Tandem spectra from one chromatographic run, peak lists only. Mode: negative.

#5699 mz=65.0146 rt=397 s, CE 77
65.0146 (100.0)
46.4646 (5.9)

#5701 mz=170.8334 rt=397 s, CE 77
170.8336 (100.0)
124.8787 (0.7)
41.9128 (0.7)

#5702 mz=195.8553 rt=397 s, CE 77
195.8553 (3.5)
61.9884 (100.0)
45.9936 (4.8)

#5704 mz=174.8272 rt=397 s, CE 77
174.8286 (100.0)
116.3488 (3.0)
93.9933 (3.9)
90.2343 (2.9)
88.8522 (2.8)
88.2899 (2.8)
75.2407 (3.4)
54.2428 (3.3)
45.3316 (3.0)
45.0091 (3.1)

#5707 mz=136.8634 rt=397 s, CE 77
136.8630 (100.0)
67.3727 (3.7)
53.6923 (3.2)
48.4267 (3.9)
42.6828 (3.9)

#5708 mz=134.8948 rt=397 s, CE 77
134.8945 (100.0)
99.9259 (12.6)
74.0249 (4.7)

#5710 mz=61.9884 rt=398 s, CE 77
61.9884 (100.0)
45.9935 (6.1)

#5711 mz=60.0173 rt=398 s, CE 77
60.0173 (100.0)

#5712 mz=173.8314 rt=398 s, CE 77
173.8317 (100.0)
116.0192 (18.9)
78.9323 (18.0)
48.0627 (16.6)

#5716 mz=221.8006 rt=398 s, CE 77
123.9021 (100.0)
91.1367 (10.4)

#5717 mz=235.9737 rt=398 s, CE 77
172.7571 (13.5)
128.7696 (11.7)
78.1835 (14.5)
67.4604 (13.9)
60.2403 (12.9)
59.0138 (100.0)
55.8842 (12.6)

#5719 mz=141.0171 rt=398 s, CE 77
59.0139 (100.0)

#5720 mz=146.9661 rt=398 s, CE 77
61.9884 (100.0)
45.9935 (3.3)

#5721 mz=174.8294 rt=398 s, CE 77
174.8286 (100.0)
70.1629 (2.7)
59.5779 (3.2)
46.3675 (2.8)
44.2272 (2.7)

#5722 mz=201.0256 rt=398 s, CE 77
201.0268 (4.5)
157.0365 (6.0)
61.9885 (7.6)
59.0139 (100.0)

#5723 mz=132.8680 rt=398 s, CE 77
132.8680 (100.0)
122.0593 (1.4)
111.8885 (1.3)
73.2393 (1.5)
72.7913 (1.4)
48.6848 (1.6)

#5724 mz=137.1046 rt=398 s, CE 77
137.1048 (100.0)
84.9431 (2.7)

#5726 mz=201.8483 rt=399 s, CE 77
158.0372 (5.8)
61.9885 (100.0)
60.0173 (5.4)
59.0139 (51.1)

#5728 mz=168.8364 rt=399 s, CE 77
168.8365 (100.0)
121.5014 (1.3)
73.8647 (1.2)
73.5561 (1.2)
71.6583 (1.1)
57.2256 (1.2)
53.9116 (1.3)
50.8609 (1.2)

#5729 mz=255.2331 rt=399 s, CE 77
255.2332 (100.0)
102.9388 (3.0)

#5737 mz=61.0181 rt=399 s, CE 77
61.0181 (100.0)

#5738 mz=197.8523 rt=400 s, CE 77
197.8528 (2.2)
61.9884 (100.0)
45.9935 (3.7)

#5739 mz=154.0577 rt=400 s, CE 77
154.0589 (4.5)
125.8522 (2.3)
105.0518 (2.4)
47.9995 (100.0)

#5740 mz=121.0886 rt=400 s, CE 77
121.0887 (100.0)
69.1087 (2.9)
56.5458 (2.6)

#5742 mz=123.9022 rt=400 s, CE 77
123.9023 (100.0)
111.8680 (5.1)
65.6113 (4.7)
54.6422 (5.7)

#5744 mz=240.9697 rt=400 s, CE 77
79.0803 (15.3)
79.0327 (13.2)
72.0878 (15.2)
59.0139 (100.0)

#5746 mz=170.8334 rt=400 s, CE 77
170.8335 (100.0)
156.0200 (0.9)
59.0271 (0.8)

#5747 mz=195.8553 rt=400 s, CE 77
195.8564 (2.9)
61.9884 (100.0)

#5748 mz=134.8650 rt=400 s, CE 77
134.8656 (100.0)
107.0803 (1.4)
99.9259 (3.2)

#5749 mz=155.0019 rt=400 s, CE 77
89.5750 (82.9)
88.8671 (77.2)
66.0899 (95.3)
49.5726 (81.5)
49.1459 (100.0)

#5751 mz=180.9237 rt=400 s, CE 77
115.3046 (19.2)
102.7461 (21.1)
83.0254 (100.0)
78.9902 (23.9)
71.2858 (23.6)
68.4359 (23.3)
64.3475 (23.9)

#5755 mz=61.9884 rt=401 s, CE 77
61.9885 (100.0)
45.9935 (6.2)

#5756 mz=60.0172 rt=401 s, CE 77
60.0173 (100.0)

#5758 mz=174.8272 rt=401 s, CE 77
174.8286 (100.0)
121.1320 (3.7)
59.8085 (3.4)
56.8231 (3.5)
50.4842 (3.1)

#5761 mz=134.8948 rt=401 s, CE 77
134.8946 (100.0)
107.6307 (4.3)
99.9259 (9.7)
94.3710 (4.0)
52.1224 (4.1)
44.7834 (4.2)

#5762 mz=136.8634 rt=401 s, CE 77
136.8631 (100.0)
134.9403 (4.2)
73.8905 (4.3)

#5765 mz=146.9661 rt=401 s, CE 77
61.9885 (100.0)
45.9936 (4.4)

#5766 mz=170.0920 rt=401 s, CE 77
170.0928 (64.4)
153.0655 (100.0)
134.8661 (34.6)
72.0095 (33.0)

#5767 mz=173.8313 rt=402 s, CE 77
173.8314 (100.0)
172.1931 (25.0)
140.9961 (24.0)
98.5005 (24.3)
93.6659 (24.8)
93.5578 (23.7)
87.3358 (28.4)

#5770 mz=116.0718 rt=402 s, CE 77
116.0718 (100.0)
103.6419 (6.9)

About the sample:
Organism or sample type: Escherichia coli
Mass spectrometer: Thermo Orbitrap Exploris 240
Treatment: untreated growth control
Material: bacterial cell pellet
Time: 4 h
Strain: clinical isolate
Study: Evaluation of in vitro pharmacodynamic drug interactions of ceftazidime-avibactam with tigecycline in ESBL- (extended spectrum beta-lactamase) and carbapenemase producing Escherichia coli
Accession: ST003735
